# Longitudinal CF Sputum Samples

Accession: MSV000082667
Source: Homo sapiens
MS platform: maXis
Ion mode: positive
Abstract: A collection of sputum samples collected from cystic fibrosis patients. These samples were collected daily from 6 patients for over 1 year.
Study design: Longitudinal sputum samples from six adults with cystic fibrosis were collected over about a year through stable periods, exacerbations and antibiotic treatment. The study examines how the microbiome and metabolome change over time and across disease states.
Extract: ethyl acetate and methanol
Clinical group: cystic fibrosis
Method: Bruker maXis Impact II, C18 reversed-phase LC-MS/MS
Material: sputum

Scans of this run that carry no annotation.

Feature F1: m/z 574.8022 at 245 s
#Product m/z  RelativeIntensity
70.0596  704
86.0908  893
120.0773  999
129.0996  428
157.0940  347
166.0838  737
259.1409  390
370.1708  359
484.3207  313
516.2424  430

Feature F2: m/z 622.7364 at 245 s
#Product m/z  RelativeIntensity
70.0600  618
86.0931  999
120.0781  777
129.0989  704
136.0737  868
159.0854  445
393.9710  477
475.9986  518
477.9924  672
540.0093  954

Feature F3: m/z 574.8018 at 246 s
#Product m/z  RelativeIntensity
70.0596  823
86.0917  999
120.0770  919
129.0988  585
157.0938  350
166.0846  777
185.0898  422
240.1348  349
502.7747  308
516.2423  482

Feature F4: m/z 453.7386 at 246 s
#Product m/z  RelativeIntensity
86.0911  633
120.0771  999
184.0692  419
202.0809  503
230.0747  451
249.1230  350
271.1762  473
304.1624  405
417.2461  584
451.2299  857

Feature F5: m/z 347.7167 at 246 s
#Product m/z  RelativeIntensity
86.0915  609
110.0678  910
132.0988  158
136.0744  115
178.1326  320
223.1544  856
251.1494  999
252.1523  110
302.1624  181
344.1722  339

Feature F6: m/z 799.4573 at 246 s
#Product m/z  RelativeIntensity
187.0696  162
187.1053  320
272.1605  103
288.1539  131
300.1558  999
301.1549  113
399.2255  585
401.2052  108
512.3115  147
613.3561  212

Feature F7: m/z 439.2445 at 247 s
#Product m/z  RelativeIntensity
84.0756  185
86.0917  482
101.0654  204
120.0769  706
129.1003  204
147.1103  277
198.0877  225
201.1232  999
226.0805  181
243.1082  259

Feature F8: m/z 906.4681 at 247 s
#Product m/z  RelativeIntensity
86.0904  80
120.0773  87
230.0779  209
271.1769  109
343.1647  182
677.4037  178
793.3849  202
794.3784  124
889.4348  96
906.4645  999

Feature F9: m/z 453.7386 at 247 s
#Product m/z  RelativeIntensity
86.0910  546
120.0769  999
175.1183  247
201.1228  279
202.0816  323
230.0763  249
271.1750  257
304.1613  287
417.2453  249
451.2307  728

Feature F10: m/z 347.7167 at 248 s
#Product m/z  RelativeIntensity
86.0917  657
110.0678  853
132.0991  194
178.1325  401
223.1540  999
233.1402  164
251.1481  969
252.1553  134
302.1626  154
344.1733  390

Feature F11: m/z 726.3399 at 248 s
#Product m/z  RelativeIntensity
84.0753  186
102.0490  127
129.0990  999
226.1171  229
240.1337  166
244.1283  169
294.1812  159
316.1133  182
344.1300  166
544.2095  236

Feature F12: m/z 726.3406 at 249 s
#Product m/z  RelativeIntensity
84.0747  270
86.0917  182
102.0510  143
129.0992  999
226.1178  177
240.1327  230
316.1188  138
344.1291  198
415.1619  205
544.2146  156

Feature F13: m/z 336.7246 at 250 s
#Product m/z  RelativeIntensity
86.0914  641
132.1000  144
169.1067  291
186.1339  148
197.1022  219
214.1281  327
282.1928  196
299.2190  999
300.2223  163
327.2151  397

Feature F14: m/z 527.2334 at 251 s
#Product m/z  RelativeIntensity
70.0599  266
84.0391  213
86.0909  397
120.0767  794
157.1305  179
185.1275  167
215.1376  999
235.1092  348
240.0981  195
300.1556  326

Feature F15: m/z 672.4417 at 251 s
#Product m/z  RelativeIntensity
86.0925  161
120.0780  126
129.1006  110
136.0709  122
197.1027  118
282.1909  135
310.1885  91
559.3531  176
655.4177  165
672.4399  999

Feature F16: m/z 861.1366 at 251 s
#Product m/z  RelativeIntensity
70.0593  95
86.0914  147
120.0773  206
130.0609  64
136.0726  229
159.0893  261
850.3838  55
854.1406  65
857.1291  68
861.1344  999

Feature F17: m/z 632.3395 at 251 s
#Product m/z  RelativeIntensity
159.0887  304
170.0586  133
187.0853  189
200.1420  162
219.1322  103
255.1498  267
272.1755  999
273.1767  216
300.1706  152
315.1689  104

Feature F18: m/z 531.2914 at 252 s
#Product m/z  RelativeIntensity
70.0592  193
84.0400  106
86.0936  136
102.0498  133
120.0775  423
129.0984  106
169.1344  108
215.1384  999
216.1438  150
442.2066  144

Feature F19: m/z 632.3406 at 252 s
#Product m/z  RelativeIntensity
86.0917  262
159.0893  303
187.0831  161
201.1206  138
219.1341  140
227.1535  164
272.1752  999
273.1776  183
300.1711  216
315.1682  139

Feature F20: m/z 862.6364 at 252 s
#Product m/z  RelativeIntensity
70.0594  75
86.0914  142
120.0780  146
130.0624  68
136.0730  166
159.0896  192
854.1349  64
860.8854  578
861.1356  999
862.6386  67

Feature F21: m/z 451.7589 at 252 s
#Product m/z  RelativeIntensity
70.0599  214
86.0917  375
120.0774  121
173.1263  999
185.1009  208
237.1344  253
254.1611  476
302.1715  132
373.2353  144
401.2326  130

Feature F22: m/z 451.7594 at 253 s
#Product m/z  RelativeIntensity
70.0597  208
86.0914  398
173.1268  999
185.1007  220
195.1109  103
237.1329  326
254.1607  473
302.1706  133
373.2357  150
401.2302  142

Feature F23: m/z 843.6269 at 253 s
#Product m/z  RelativeIntensity
70.0597  303
86.0913  432
112.0823  119
115.0839  89
120.0770  375
130.0626  249
136.0729  312
159.0900  484
836.6271  91
843.6271  999

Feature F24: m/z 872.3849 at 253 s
#Product m/z  RelativeIntensity
70.0592  258
86.0919  599
120.0759  404
130.0605  224
136.0719  620
141.0975  133
159.0884  620
843.6246  145
843.8676  143
872.3826  999

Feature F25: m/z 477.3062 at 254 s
#Product m/z  RelativeIntensity
86.0915  999
120.0765  124
147.1081  130
155.0793  406
199.1792  916
227.1748  436
284.1251  896
285.1278  150
369.2143  126
397.2091  225

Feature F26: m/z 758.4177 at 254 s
#Product m/z  RelativeIntensity
70.0597  95
84.0414  90
86.0926  125
120.0755  107
136.0729  124
187.1057  999
188.1068  109
215.1372  147
229.1227  76
288.1579  105

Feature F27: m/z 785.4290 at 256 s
#Product m/z  RelativeIntensity
70.0587  110
86.0908  52
137.0766  56
169.1311  50
229.1536  55
263.1355  53
356.1519  65
393.2267  78
686.3641  219
785.4295  999

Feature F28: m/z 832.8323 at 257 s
#Product m/z  RelativeIntensity
70.0592  126
86.0909  95
229.1540  999
230.1556  111
340.1507  73
360.1071  73
442.1598  70
455.1761  95
541.2283  81
699.2449  65

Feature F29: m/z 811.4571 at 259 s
#Product m/z  RelativeIntensity
127.0838  399
155.0787  914
252.1345  999
323.2079  514
351.2061  305
438.2363  221
549.2722  278
567.2767  399
680.3591  306
811.4608  416

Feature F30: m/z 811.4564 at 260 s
#Product m/z  RelativeIntensity
70.0595  291
127.0826  681
155.0784  999
252.1337  850
323.2094  422
351.2050  325
438.2357  255
567.2764  251
680.3626  293
811.4550  371

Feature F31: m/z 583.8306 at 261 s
#Product m/z  RelativeIntensity
84.0763  275
86.0912  645
118.0829  283
129.0988  509
186.1219  347
200.0993  305
212.1023  999
214.1170  309
226.1177  327
325.1876  603

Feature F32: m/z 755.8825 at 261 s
#Product m/z  RelativeIntensity
70.0597  206
120.0782  233
199.1031  338
227.1016  999
313.1577  170
314.1585  116
346.1751  110
374.1718  261
443.1767  154
539.2526  354

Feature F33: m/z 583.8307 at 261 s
#Product m/z  RelativeIntensity
84.0758  464
86.0917  857
129.0989  999
186.1220  347
200.1003  241
212.1021  645
226.1181  334
233.1483  275
325.1871  266
386.1783  444

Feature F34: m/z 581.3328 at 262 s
#Product m/z  RelativeIntensity
84.0758  272
86.0917  740
129.0988  999
186.1225  439
200.1003  364
212.1012  621
226.1167  466
233.1492  266
325.1888  362
386.1795  298

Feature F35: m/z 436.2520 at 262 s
#Product m/z  RelativeIntensity
84.0753  275
86.0917  402
102.0497  278
129.0985  999
186.1211  311
209.0960  185
226.1198  348
243.1484  218
314.1936  298
386.1796  528

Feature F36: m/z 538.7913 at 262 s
#Product m/z  RelativeIntensity
70.0590  286
84.0379  88
86.0919  117
116.0669  86
120.0776  533
136.0729  165
215.1382  999
216.1395  147
331.1709  128
459.2361  74

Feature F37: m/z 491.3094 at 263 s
#Product m/z  RelativeIntensity
86.0915  999
102.0507  264
155.0792  308
225.1700  563
253.1654  339
284.1238  338
355.2831  365
366.2499  298
383.2781  420
468.3656  671

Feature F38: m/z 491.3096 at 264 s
#Product m/z  RelativeIntensity
86.0917  999
102.0510  242
155.0790  278
225.1703  660
253.1647  351
284.1245  222
355.2843  311
366.2504  283
383.2787  381
468.3669  620

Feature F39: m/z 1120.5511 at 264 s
#Product m/z  RelativeIntensity
251.1017  118
380.1464  364
398.1679  300
497.2365  286
628.3305  999
629.3344  308
741.4136  135
890.3900  127
989.4578  136
1120.5502  240

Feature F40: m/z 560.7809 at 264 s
#Product m/z  RelativeIntensity
86.0915  249
136.0723  228
213.0851  154
223.1072  999
224.1090  171
251.1025  434
270.1081  188
287.1353  294
380.1458  283
398.1676  314

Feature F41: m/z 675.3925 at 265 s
#Product m/z  RelativeIntensity
86.0913  146
102.0507  252
171.0744  562
189.0851  261
199.1790  147
300.1191  999
301.1214  169
318.1305  907
319.1332  177
431.2143  463

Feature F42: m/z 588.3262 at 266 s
#Product m/z  RelativeIntensity
86.0923  482
120.0771  999
199.1780  117
203.1022  215
231.0956  409
233.1633  573
244.0911  174
261.1594  140
344.1840  125
573.3329  148

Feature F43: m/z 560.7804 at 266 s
#Product m/z  RelativeIntensity
86.0914  484
132.0982  178
159.0889  204
223.1077  999
224.1094  179
251.1008  419
270.1068  234
287.1349  249
380.1467  281
398.1658  297

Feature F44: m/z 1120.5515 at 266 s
#Product m/z  RelativeIntensity
251.1015  177
380.1449  237
398.1645  290
497.2346  230
628.3301  999
629.3320  259
741.4127  151
890.3799  116
989.4441  108
1120.5529  189

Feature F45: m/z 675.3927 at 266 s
#Product m/z  RelativeIntensity
86.0918  277
120.0786  320
161.0893  182
171.0747  486
189.0865  362
300.1187  999
301.1207  187
318.1306  760
319.1309  193
431.2137  407

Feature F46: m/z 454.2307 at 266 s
#Product m/z  RelativeIntensity
86.0918  896
113.0676  164
120.0773  743
132.0986  372
173.1296  181
199.1796  187
202.0810  304
230.0766  999
249.1243  165
343.1578  204

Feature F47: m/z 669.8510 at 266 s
#Product m/z  RelativeIntensity
70.0588  132
86.0907  301
120.0769  999
129.0974  163
166.0848  148
199.1033  155
199.1793  143
227.1030  304
313.1551  129
457.2734  122

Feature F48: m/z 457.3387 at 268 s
#Product m/z  RelativeIntensity
70.0598  146
86.0918  999
87.0943  96
120.0766  186
132.0989  168
185.1634  124
199.1779  761
227.1736  315
230.0786  161
231.1684  203

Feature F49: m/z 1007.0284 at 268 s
#Product m/z  RelativeIntensity
263.1423  107
268.1371  64
323.1736  137
585.3052  314
586.2985  73
679.3573  67
714.3741  64
861.4581  76
878.4376  64
1007.0289  999

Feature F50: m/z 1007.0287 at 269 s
#Product m/z  RelativeIntensity
226.1202  104
263.1389  187
323.1721  140
488.2485  76
585.3068  307
586.3085  116
700.8769  90
861.9703  71
875.9564  85
1007.0267  999

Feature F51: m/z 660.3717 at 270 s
#Product m/z  RelativeIntensity
86.0930  271
101.0666  724
143.1155  370
171.1104  388
185.0896  315
215.1374  999
280.1663  252
299.1720  940
362.2077  220
415.2533  452

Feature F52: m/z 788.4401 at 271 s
#Product m/z  RelativeIntensity
86.0906  85
173.0905  297
215.1375  146
243.1337  280
302.1350  999
303.1377  151
387.2205  112
415.2198  414
416.2246  108
528.3063  147

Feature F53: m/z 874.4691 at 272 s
#Product m/z  RelativeIntensity
183.1481  166
211.1415  141
212.1027  426
279.1353  107
298.1754  205
359.1698  174
411.2589  118
464.2134  999
465.2172  277
674.3547  200

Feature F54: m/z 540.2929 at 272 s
#Product m/z  RelativeIntensity
86.0918  314
120.0788  156
129.0997  184
130.0626  137
132.0781  128
132.0993  102
136.0731  278
159.0893  999
173.1285  110
301.1532  116

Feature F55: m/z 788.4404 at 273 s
#Product m/z  RelativeIntensity
86.0911  170
145.0940  145
173.0896  513
215.1389  173
243.1334  288
302.1351  999
303.1382  167
387.2235  190
415.2180  435
528.3008  117

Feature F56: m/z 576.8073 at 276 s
#Product m/z  RelativeIntensity
84.0771  399
86.0916  386
120.0776  286
129.0992  763
130.0626  220
132.0791  147
159.0903  999
170.0603  218
186.1221  135
244.1673  198

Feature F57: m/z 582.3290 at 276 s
#Product m/z  RelativeIntensity
84.0752  458
86.0914  435
120.0761  176
129.0990  888
130.0621  167
132.0777  186
159.0897  999
160.0925  149
170.0579  236
244.1640  332

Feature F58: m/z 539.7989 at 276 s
#Product m/z  RelativeIntensity
70.0599  161
72.0758  213
86.0912  508
118.0842  212
129.0998  514
212.1025  931
297.1553  999
325.1525  327
325.1845  378
381.1774  181

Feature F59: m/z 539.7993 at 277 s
#Product m/z  RelativeIntensity
70.0589  229
72.0754  288
84.0396  210
86.0925  468
129.0984  450
167.0798  212
212.1022  999
297.1561  649
325.1537  338
325.1882  401

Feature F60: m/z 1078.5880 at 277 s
#Product m/z  RelativeIntensity
212.1014  375
297.1940  249
325.1521  454
325.1861  736
438.2361  430
453.2478  662
524.2844  251
641.3614  999
642.3684  286
762.4109  290

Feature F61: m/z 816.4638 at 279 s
#Product m/z  RelativeIntensity
159.0890  308
269.1603  202
272.1765  999
287.1711  213
297.1562  363
300.1688  355
315.1650  365
428.2495  241
501.2479  282
816.4599  225

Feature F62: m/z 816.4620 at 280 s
#Product m/z  RelativeIntensity
86.0914  191
159.0888  321
272.1755  999
287.1710  216
297.1555  393
300.1715  321
315.1669  349
428.2516  261
483.2351  240
501.2455  277

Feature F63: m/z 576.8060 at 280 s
#Product m/z  RelativeIntensity
72.0753  95
86.0919  92
120.0775  999
121.0799  107
219.1481  441
220.1500  78
230.0754  183
247.1437  134
249.1234  75
564.3134  232

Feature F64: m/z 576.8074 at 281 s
#Product m/z  RelativeIntensity
72.0749  79
86.0917  183
110.0671  76
112.0824  75
120.0769  999
129.1007  119
159.0901  197
219.1493  453
230.0780  111
564.3139  167

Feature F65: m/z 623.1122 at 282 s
#Product m/z  RelativeIntensity
70.0599  338
86.0925  775
110.0664  999
120.0779  437
129.0988  939
159.0891  359
229.1546  416
477.9895  366
540.0063  995
558.0153  363

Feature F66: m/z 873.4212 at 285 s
#Product m/z  RelativeIntensity
158.0428  138
231.0602  208
273.0703  220
388.1002  708
473.1892  425
501.1853  999
502.1855  209
572.2213  804
573.2210  261
643.2623  211

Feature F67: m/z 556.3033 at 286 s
#Product m/z  RelativeIntensity
86.0920  115
120.0771  999
121.0808  129
165.1003  541
166.0858  117
214.1550  66
242.0794  95
259.1073  133
276.1357  414
277.1333  71

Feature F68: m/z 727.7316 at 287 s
#Product m/z  RelativeIntensity
86.0921  227
120.0777  296
129.1004  72
136.0732  203
187.1426  999
215.1384  153
230.0767  148
233.1284  101
349.1519  186
377.1473  172

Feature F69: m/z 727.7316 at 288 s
#Product m/z  RelativeIntensity
86.0919  268
120.0770  307
136.0728  163
187.1427  999
188.1448  89
215.1372  164
230.0767  196
293.1131  96
349.1512  158
377.1450  146

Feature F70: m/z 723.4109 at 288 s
#Product m/z  RelativeIntensity
86.0911  302
120.0770  386
129.0981  131
136.0731  167
187.1426  999
212.1001  188
215.1370  206
230.0757  215
349.1512  169
377.1455  169

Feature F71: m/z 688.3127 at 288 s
#Product m/z  RelativeIntensity
104.0487  253
120.0781  125
132.0766  112
159.0892  999
240.0959  405
290.1308  200
301.1527  323
318.1812  154
371.1346  121
557.2135  149

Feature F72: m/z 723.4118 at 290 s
#Product m/z  RelativeIntensity
86.0920  932
120.0768  435
136.0726  212
187.1432  999
212.1005  313
215.1390  207
229.1530  300
316.1520  519
426.2766  206
523.3286  269

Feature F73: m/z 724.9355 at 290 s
#Product m/z  RelativeIntensity
70.0596  183
86.0919  816
120.0787  352
129.0977  276
187.1422  999
188.1455  168
212.1023  255
229.1547  301
316.1508  381
523.3275  260

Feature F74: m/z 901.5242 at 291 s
#Product m/z  RelativeIntensity
86.0912  201
215.1378  365
243.1324  297
268.1659  381
286.1763  200
302.1346  319
387.2243  382
415.2191  999
510.2958  219
528.3036  598

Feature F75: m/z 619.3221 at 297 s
#Product m/z  RelativeIntensity
86.0934  659
159.0903  580
201.1230  424
302.1513  507
415.9757  523
455.9923  471
475.9852  450
477.9897  486
540.0050  999
558.0163  534

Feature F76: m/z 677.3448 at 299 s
#Product m/z  RelativeIntensity
86.0916  294
120.0779  999
157.0580  224
174.0851  350
184.0698  206
202.0805  608
329.1460  244
331.1398  249
349.1502  235
564.3176  312

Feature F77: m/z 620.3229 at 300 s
#Product m/z  RelativeIntensity
86.0933  138
120.0782  286
129.0978  86
207.1120  999
208.1175  117
230.0753  102
235.1078  392
477.9926  77
540.0139  118
564.3118  148

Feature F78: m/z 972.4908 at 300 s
#Product m/z  RelativeIntensity
86.0908  162
388.1001  410
473.1898  227
501.1825  786
502.1842  205
547.2863  284
572.2206  999
573.2241  358
643.2574  593
644.2609  211

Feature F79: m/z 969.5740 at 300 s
#Product m/z  RelativeIntensity
256.1681  160
388.0998  661
473.1867  240
501.1817  670
502.1856  161
547.2885  371
572.2213  999
573.2220  175
643.2578  579
644.2597  194

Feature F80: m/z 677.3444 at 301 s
#Product m/z  RelativeIntensity
120.0770  999
157.0569  190
174.0871  324
184.0717  180
202.0818  410
219.1464  214
331.1412  264
343.1617  198
349.1510  319
564.3118  282

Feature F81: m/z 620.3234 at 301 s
#Product m/z  RelativeIntensity
120.0784  220
129.0990  291
207.1127  999
230.0757  186
235.1065  289
236.1126  157
475.9921  157
477.9987  188
540.0063  522
564.3194  166

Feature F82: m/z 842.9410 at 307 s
#Product m/z  RelativeIntensity
86.0912  179
120.0772  798
165.1001  414
166.0823  135
248.1390  118
259.1061  311
276.1340  999
277.1389  169
279.1655  135
389.2211  239

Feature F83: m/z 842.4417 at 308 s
#Product m/z  RelativeIntensity
86.0912  129
120.0772  788
165.1010  406
248.1374  93
259.1065  168
276.1348  999
277.1380  189
370.1736  118
389.2188  239
498.2671  102

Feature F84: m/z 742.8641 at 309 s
#Product m/z  RelativeIntensity
104.0488  999
120.0759  503
201.0677  470
202.0781  261
229.0643  269
246.0919  750
315.1115  308
333.1217  431
564.3171  515
677.4041  296

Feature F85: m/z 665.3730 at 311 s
#Product m/z  RelativeIntensity
86.0916  553
128.1052  159
130.0834  206
136.0737  305
147.1092  190
169.0950  254
173.1263  999
201.1210  398
260.1963  237
428.2892  272

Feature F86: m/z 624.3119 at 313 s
#Product m/z  RelativeIntensity
86.0912  69
110.0694  136
120.0771  142
129.0984  67
213.1608  60
247.1082  78
268.1149  68
540.0063  141
558.0227  78
622.0295  999

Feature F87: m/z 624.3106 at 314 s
#Product m/z  RelativeIntensity
70.0601  63
86.0915  144
110.0691  92
120.0806  74
187.1403  67
247.1081  113
393.9705  66
455.9778  70
540.0079  224
622.0308  999

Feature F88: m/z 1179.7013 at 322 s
#Product m/z  RelativeIntensity
342.2013  315
440.2868  171
441.2688  359
442.2663  430
443.2574  102
738.4390  181
739.4366  999
740.4437  346
838.4991  128
1179.7000  140

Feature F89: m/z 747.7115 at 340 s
#Product m/z  RelativeIntensity
104.0486  999
120.0769  662
201.0673  465
207.1128  347
229.0644  310
246.0903  927
315.1124  356
329.1471  382
333.1202  325
435.1676  317

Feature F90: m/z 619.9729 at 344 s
#Product m/z  RelativeIntensity
110.0669  554
120.0769  904
475.9867  467
477.9873  525
540.0073  999
564.3092  452

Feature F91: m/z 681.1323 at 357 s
#Product m/z  RelativeIntensity
84.0747  197
86.0917  999
120.0757  332
129.0992  543
136.0718  397
145.0582  209
233.1624  176
258.1443  200
265.1188  175
573.3309  215

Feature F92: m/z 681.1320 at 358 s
#Product m/z  RelativeIntensity
84.0745  156
86.0915  999
120.0769  119
129.0996  288
136.0718  400
249.1623  147
258.1449  229
265.1222  111
357.1797  140
573.3290  125

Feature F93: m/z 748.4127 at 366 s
#Product m/z  RelativeIntensity
86.0919  999
120.0750  196
129.0996  471
136.0726  734
145.0567  206
165.0524  365
182.0794  501
258.1457  460
265.1202  162
283.1294  550

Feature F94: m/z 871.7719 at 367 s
#Product m/z  RelativeIntensity
86.0917  422
120.0771  182
127.0831  307
143.1152  369
175.0885  347
203.0839  364
260.1060  999
345.1956  250
373.1902  221
716.8931  205

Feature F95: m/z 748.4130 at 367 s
#Product m/z  RelativeIntensity
84.0733  129
86.0911  999
120.0781  177
129.0992  424
136.0721  485
145.0602  186
165.0524  248
182.0796  514
258.1437  759
283.1301  335

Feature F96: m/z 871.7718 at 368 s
#Product m/z  RelativeIntensity
86.0920  301
104.0470  195
127.0844  313
143.1149  318
175.0882  488
203.0835  531
260.1060  999
345.1961  420
373.1913  212
716.9007  204

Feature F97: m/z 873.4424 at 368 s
#Product m/z  RelativeIntensity
86.0909  251
104.0484  176
127.0830  354
143.1154  270
175.0880  505
203.0838  478
260.1057  999
345.1972  443
373.1914  189
716.9005  212

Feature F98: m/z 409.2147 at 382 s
#Product m/z  RelativeIntensity
122.0587  40
164.1042  93
172.0373  999
173.0422  111
190.0477  582
191.0529  46
281.0933  48
335.1396  181
336.1421  80
353.1501  361

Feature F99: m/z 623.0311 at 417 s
#Product m/z  RelativeIntensity
193.0848  629
267.0889  569
277.1414  365
331.9532  385
455.9891  420
475.9894  490
477.9876  755
540.0092  984
558.0143  475
623.0337  999

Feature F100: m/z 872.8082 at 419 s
#Product m/z  RelativeIntensity
84.0397  168
101.0662  456
120.0761  153
129.0982  212
187.1429  999
215.1373  179
284.1240  307
343.1995  225
447.1926  236
793.4355  212
